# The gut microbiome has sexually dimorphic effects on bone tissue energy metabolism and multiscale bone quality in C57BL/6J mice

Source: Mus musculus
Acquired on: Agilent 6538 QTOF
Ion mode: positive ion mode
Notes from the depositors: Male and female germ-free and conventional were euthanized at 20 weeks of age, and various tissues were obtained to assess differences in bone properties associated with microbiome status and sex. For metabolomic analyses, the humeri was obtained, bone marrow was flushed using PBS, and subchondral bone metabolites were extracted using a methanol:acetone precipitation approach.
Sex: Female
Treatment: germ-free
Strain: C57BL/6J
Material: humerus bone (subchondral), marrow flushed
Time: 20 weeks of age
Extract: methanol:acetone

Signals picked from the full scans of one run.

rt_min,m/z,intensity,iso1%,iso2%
0.98,537.333,1.8e6,30,-
0.98,560.407,1.3e6,33,-
0.98,493.306,1.1e6,28,-
0.98,460.262,1.1e6,27,-
0.98,516.380,7.2e5,32,-
0.98,605.438,5.2e5,22,-
0.98,472.353,3.5e5,32,-
0.98,595.374,1.1e5,-,-
0.98,650.462,9.3e4,-,-
1.01,625.385,2.5e6,34,7
1.01,669.410,2.1e6,36,8
1.01,245.133,2.0e6,11,-
1.01,437.183,1.3e6,25,4
1.01,620.428,8.6e5,37,8
1.01,415.208,8.2e5,27,-
1.01,851.391,6.5e5,52,15
1.01,576.401,5.7e5,39,-
1.01,449.279,3.7e5,27,-
1.01,532.379,3.3e5,32,-
1.01,119.082,2.2e5,-,-
1.01,683.421,1.5e5,-,-
1.01,488.352,1.3e5,-,-
1.01,405.255,1.1e5,-,-
1.01,103.952,1.1e5,-,-
1.01,641.358,8.4e4,-,-
1.01,597.336,5.6e4,-,-
1.01,268.205,5.3e4,-,-
1.03,713.437,8.9e5,39,9
1.03,289.155,8.9e5,14,-
1.03,664.453,8.0e5,38,-
1.03,124.086,6.1e5,-,-
1.03,757.458,4.4e5,43,-
1.03,488.290,1.4e5,32,-
1.03,136.110,1.2e5,-,-
1.03,685.386,1.1e5,-,-
1.03,727.449,8.6e4,-,-
1.03,100.109,7.0e4,-,-
1.03,720.515,6.4e4,-,-
1.03,103.074,5.0e4,-,-
1.03,771.478,4.9e4,-,-
